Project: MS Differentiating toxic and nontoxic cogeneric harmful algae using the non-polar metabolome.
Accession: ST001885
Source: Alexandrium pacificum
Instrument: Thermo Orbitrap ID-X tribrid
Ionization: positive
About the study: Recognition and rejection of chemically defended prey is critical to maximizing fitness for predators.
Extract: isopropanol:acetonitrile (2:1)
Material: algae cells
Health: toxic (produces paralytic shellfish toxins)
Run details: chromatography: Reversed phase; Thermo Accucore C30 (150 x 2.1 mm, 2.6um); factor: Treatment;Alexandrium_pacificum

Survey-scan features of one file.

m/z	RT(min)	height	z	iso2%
469.329	3.37	1.5e6	1	-
548.467	3.37	1.1e6	1	-
712.572	3.37	9.1e5	1	-
754.619	3.37	7.5e5	1	-
768.635	3.37	5.0e5	1	-
874.619	3.39	3.0e6	1	22
806.541	3.39	2.5e6	1	15
590.445	3.39	2.0e6	1	-
419.397	3.40	3.5e6	1	-
865.579	3.40	3.3e6	-	-
470.504	3.40	2.1e6	1	8
865.737	3.40	1.1e6	1	-
684.541	3.40	7.1e5	1	-
799.591	3.40	6.8e5	-	-
534.473	3.40	6.6e5	1	-
629.475	3.40	6.1e5	1	-
574.447	3.40	5.2e5	1	-
173.448	3.40	5.1e5	-	-
815.805	3.41	3.6e6	1	13
1212.213	3.41	1.3e6	1	29
887.560	3.41	6.2e5	1	-
419.352	3.41	6.0e5	1	-
512.551	3.41	5.7e5	1	-
442.473	3.42	3.8e6	1	6
843.755	3.42	3.6e6	1	17
441.453	3.42	2.1e6	1	-
880.928	3.42	1.3e6	1	17
859.539	3.42	1.2e6	1	-
689.496	3.42	5.2e5	1	-
652.551	3.43	5.6e5	1	-
633.487	3.43	5.3e5	1	-
624.520	3.43	5.2e5	1	-
485.516	3.43	4.9e5	1	-
589.483	3.43	4.7e5	-	-
616.461	3.44	2.0e6	1	-
787.693	3.44	1.2e6	1	-
576.483	3.44	8.1e5	1	-
762.565	3.44	7.2e5	1	38
605.476	3.45	1.3e6	1	-
763.523	3.45	6.0e5	1	-
1256.736	3.45	5.1e5	1	-
780.620	3.46	2.0e6	1	15
628.551	3.46	1.4e6	1	-
547.472	3.46	7.8e5	1	-
954.703	3.46	7.4e5	1	-
871.533	3.46	5.3e5	1	-
889.511	3.46	5.2e5	1	-
875.560	3.46	4.6e5	1	-
866.578	3.47	2.9e6	1	14
631.433	3.47	1.9e6	1	12
603.460	3.47	1.2e6	1	-
814.619	3.47	9.1e5	-	-
824.604	3.48	1.5e6	1	19
837.583	3.48	1.5e6	1	18
760.573	3.48	7.0e5	1	-
600.520	3.48	5.2e5	-	-
655.433	3.48	1.9e6	1	15
744.520	3.48	1.2e6	1	14
609.451	3.48	9.9e5	1	-
668.583	3.48	9.6e5	-	-
899.672	3.48	7.8e5	1	-
598.504	3.49	3.6e6	1	6
581.478	3.49	2.6e6	1	9
638.478	3.49	2.5e6	1	9
718.562	3.49	2.5e6	1	-
1551.014	3.49	1.2e6	1	57
633.451	3.49	1.1e6	-	-
563.467	3.49	9.9e5	1	-
698.557	3.49	8.5e5	1	-
634.455	3.49	7.9e5	-	-
1416.968	3.49	7.0e5	1	40
615.441	3.49	6.8e5	1	-
682.598	3.49	5.4e5	1	-
938.708	3.49	5.3e5	1	-
789.479	3.50	2.2e6	1	14
572.467	3.50	1.6e6	1	-
812.555	3.50	1.3e6	1	22
1568.041	3.50	8.7e5	1	40
646.505	3.50	6.5e5	1	-
648.520	3.50	5.2e5	1	-
859.649	3.50	4.9e5	-	-
1585.569	3.50	4.9e5	1	-
835.568	3.51	2.0e6	1	-
1585.067	3.51	1.4e6	1	61
812.604	3.52	1.6e6	1	-
766.547	3.52	1.5e6	1	16
600.499	3.52	5.0e5	1	-
716.546	3.53	1.3e6	1	11
798.588	3.53	1.2e6	-	-
792.562	3.53	1.1e6	1	21
674.536	3.53	9.0e5	1	-
461.363	3.53	6.5e5	1	-
811.462	3.53	4.6e5	1	-
622.504	3.54	3.3e6	1	15
812.546	3.54	1.1e6	-	-
702.567	3.54	7.9e5	1	-
744.578	3.54	6.3e5	1	-
667.562	3.54	6.3e5	1	-
644.487	3.54	6.2e5	-	-
930.615	3.55	7.5e5	1	-
